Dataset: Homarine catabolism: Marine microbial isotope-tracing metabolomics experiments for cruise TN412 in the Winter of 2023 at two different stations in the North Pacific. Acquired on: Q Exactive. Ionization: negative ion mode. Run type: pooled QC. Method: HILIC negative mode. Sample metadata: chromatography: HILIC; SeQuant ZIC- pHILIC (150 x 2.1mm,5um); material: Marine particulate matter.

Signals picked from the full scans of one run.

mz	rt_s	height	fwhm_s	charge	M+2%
207.088	1484	1.1e5	12	-	-
124.001	1484	1.1e5	7	-	-
82.040	1484	4.0e5	30	-	-
90.009	1484	3.8e5	28	-	-
129.030	1484	2.5e5	19	-	-
100.039	1484	2.5e5	26	-	-
112.003	1484	2.1e5	11	-	-
537.821	1484	9.4e4	10	-	-
153.066	1484	7.3e4	15	-	-
84.008	1485	4.6e5	26	-	-
182.955	1485	3.6e5	19	-	-
115.014	1485	2.3e5	19	-	-
126.019	1485	1.9e5	19	-	-
124.014	1485	1.9e5	13	-	-
165.041	1485	1.6e5	13	-	-
262.908	1485	1.4e5	12	-	-
353.896	1485	1.4e5	10	-	-
112.998	1485	9.0e4	9	-	-
164.082	1485	8.0e4	12	-	-
143.035	1485	7.8e4	7	-	-
104.034	1485	6.8e4	10	-	-
165.049	1485	6.6e4	10	-	-
451.852	1486	1.1e5	11	-	-
230.924	1486	6.9e4	8	-	-
127.050	1487	4.0e5	26	-	-
112.039	1487	2.8e5	21	-	-
101.035	1487	2.3e5	21	-	-
102.019	1487	1.9e5	19	-	-
118.004	1487	6.6e4	5	-	-
150.066	1488	5.2e5	24	-	-
123.055	1488	4.6e5	20	-	-
141.030	1488	4.1e5	16	-	-
98.035	1488	4.1e5	20	-	-
100.003	1488	3.7e5	15	-	-
133.051	1488	3.2e5	25	-	-
131.035	1488	3.2e5	26	-	-
126.030	1488	3.1e5	24	-	-
116.024	1488	2.8e5	22	-	-
97.003	1488	2.4e5	23	-	-
127.014	1488	1.9e5	19	-	-
96.019	1488	1.5e5	14	-	-
96.056	1488	1.5e5	16	-	-
117.020	1488	1.5e5	8	-	-
292.906	1488	1.5e5	10	-	-
137.054	1488	1.3e5	22	-	-
159.031	1488	1.1e5	18	-	-
221.068	1488	1.1e5	11	-	-
148.014	1488	7.4e4	6	-	-
212.958	1488	6.9e4	7	-	-
198.052	1488	6.2e4	5	-	-
123.754	1488	5.6e4	5	-	-
184.062	1488	5.3e4	6	-	-
85.040	1489	2.5e5	21	-	-
214.081	1489	1.3e5	7	-	-
102.055	1489	1.1e5	15	-	-
100.972	1489	6.8e4	8	-	-
244.084	1489	6.7e4	5	-	-
120.056	1490	4.9e5	20	-	-
118.040	1490	4.7e5	31	-	-
120.019	1490	3.7e5	8	-	-
67.029	1490	3.6e5	42	-	-
76.990	1490	3.4e5	13	-	-
154.061	1490	3.0e5	21	-	-
155.045	1490	2.7e5	15	-	-
87.008	1490	2.7e5	22	-	-
157.051	1490	2.3e5	17	-	-
116.034	1490	1.5e5	20	-	-
122.024	1490	1.1e5	18	-	-
165.077	1490	9.3e4	10	-	-
83.000	1490	8.4e4	8	-	-
204.089	1490	6.5e4	7	-	-
103.029	1490	4.8e4	7	-	-
133.059	1491	6.2e4	7	-	-
125.054	1491	4.5e4	7	-	-
116.958	1493	5.2e5	4	-	-
416.842	1493	8.7e4	9	-	-
174.974	1493	5.6e4	7	-	-
350.871	1494	1.2e5	12	-	-
94.992	1495	3.1e5	17	-	-
100.003	1495	2.2e5	7	-	-
137.035	1496	4.8e5	5	-	-
